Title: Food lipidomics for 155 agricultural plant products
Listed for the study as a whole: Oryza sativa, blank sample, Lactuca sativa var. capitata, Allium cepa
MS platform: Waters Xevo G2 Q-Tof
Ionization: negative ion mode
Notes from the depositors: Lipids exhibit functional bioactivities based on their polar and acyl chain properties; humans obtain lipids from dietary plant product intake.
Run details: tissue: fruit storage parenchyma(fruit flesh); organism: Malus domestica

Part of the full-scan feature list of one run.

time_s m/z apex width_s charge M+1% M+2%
850 142.884 3.5e2 2 - - -
850 133.017 2.8e2 2 - - -
850 182.922 2.4e2 3 - - -
850 252.998 1.4e2 2 - - -
851 221.838 2.6e2 2 - - -
851 109.037 4.5e2 2 - - -
851 320.718 4.3e2 2 - - -
851 121.042 3.7e2 1 - - -
851 132.869 2.5e2 2 - - -
851 303.941 2.0e2 2 - - -
851 324.712 1.9e2 3 - - -
851 322.717 4.0e2 4 - - -
851 160.842 2.5e2 2 - - -
852 221.843 4.6e2 2 - - -
852 261.891 2.0e2 2 - - -
852 243.905 1.7e2 2 - - -
852 136.863 2.4e2 1 - - -
852 197.803 4.0e2 3 - - -
853 219.870 2.3e2 2 - - -
853 259.820 1.7e2 2 - - -
853 303.936 1.5e2 2 - - -
853 144.880 2.4e2 4 - - -
853 168.885 1.9e2 6 - - -
853 136.859 3.8e2 2 - - -
853 195.808 3.3e2 1 - - -
854 255.821 2.4e2 2 - - -
854 107.026 1.9e2 2 - - -
854 320.721 3.1e2 2 - - -
854 187.861 3.8e2 5 - - -
854 121.039 3.6e2 1 - - -
855 115.001 2.0e2 2 - - -
855 180.929 1.6e2 2 - - -
855 324.708 3.2e2 2 - - -
855 303.946 1.9e2 2 - - -
855 255.817 1.1e2 3 - - -
856 180.925 3.2e2 1 - - -
856 137.008 1.6e2 3 - - -
856 106.044 1.0e2 4 - - -
856 199.808 3.7e2 3 - - -
856 322.710 3.0e2 2 - - -
856 122.039 2.0e2 1 - - -
856 323.908 9.4e1 2 - - -
856 120.058 9.4e1 2 - - -
857 134.034 2.5e2 2 - - -
857 278.736 1.9e2 2 - - -
857 178.976 1.8e2 2 - - -
857 206.976 2.3e2 1 - - -
857 121.043 1.6e2 2 - - -
858 182.922 2.0e2 1 - - -
858 109.042 4.3e2 2 - - -
858 143.867 1.8e2 3 - - -
859 162.840 1.6e2 1 - - -
859 322.719 2.8e2 3 - - -
859 144.057 2.9e2 2 - - -
859 160.841 3.4e2 3 - - -
859 187.865 2.5e2 4 - - -
859 146.968 1.2e2 2 - - -
860 121.041 2.4e2 1 - - -
860 133.009 1.9e2 2 - - -
861 341.048 3.3e2 2 - - -
861 137.009 1.4e2 2 - - -
861 210.957 2.6e2 2 - - -
861 178.976 2.2e2 4 - - -
862 195.814 3.6e2 2 - - -
862 261.891 2.2e2 2 - - -
862 280.730 1.4e2 2 - - -
862 133.014 2.9e2 2 - - -
863 100.934 2.4e2 4 - - -
863 256.959 2.3e2 1 - - -
863 255.822 4.4e2 2 - - -
863 221.844 3.5e2 3 - - -
863 141.866 2.9e2 2 - - -
863 320.721 4.2e2 2 - - -
863 134.865 4.1e2 3 - - -
863 197.804 3.4e2 3 - - -
864 106.039 2.0e2 2 - - -
865 134.861 2.6e2 3 - - -
865 168.885 2.2e2 2 - - -
865 107.026 1.7e2 2 - - -
865 142.881 4.2e2 1 - - -
865 199.807 1.8e2 1 - - -
865 121.042 1.3e2 2 - - -
865 136.051 9.8e1 3 - - -
865 132.872 1.9e2 1 - - -
866 278.742 1.5e2 4 - - -
866 320.712 3.9e2 3 - - -
866 141.872 2.3e2 3 - - -
866 187.860 3.9e2 3 - - -
866 121.040 2.4e2 1 - - -
866 255.819 1.9e2 2 - - -
866 324.717 1.6e2 2 - - -
867 182.954 1.3e2 2 - - -
868 216.876 2.2e2 2 - - -
868 156.061 3.0e2 2 - - -
869 120.055 1.8e2 2 - - -
869 180.926 1.6e2 2 - - -
869 178.980 1.8e2 3 - - -
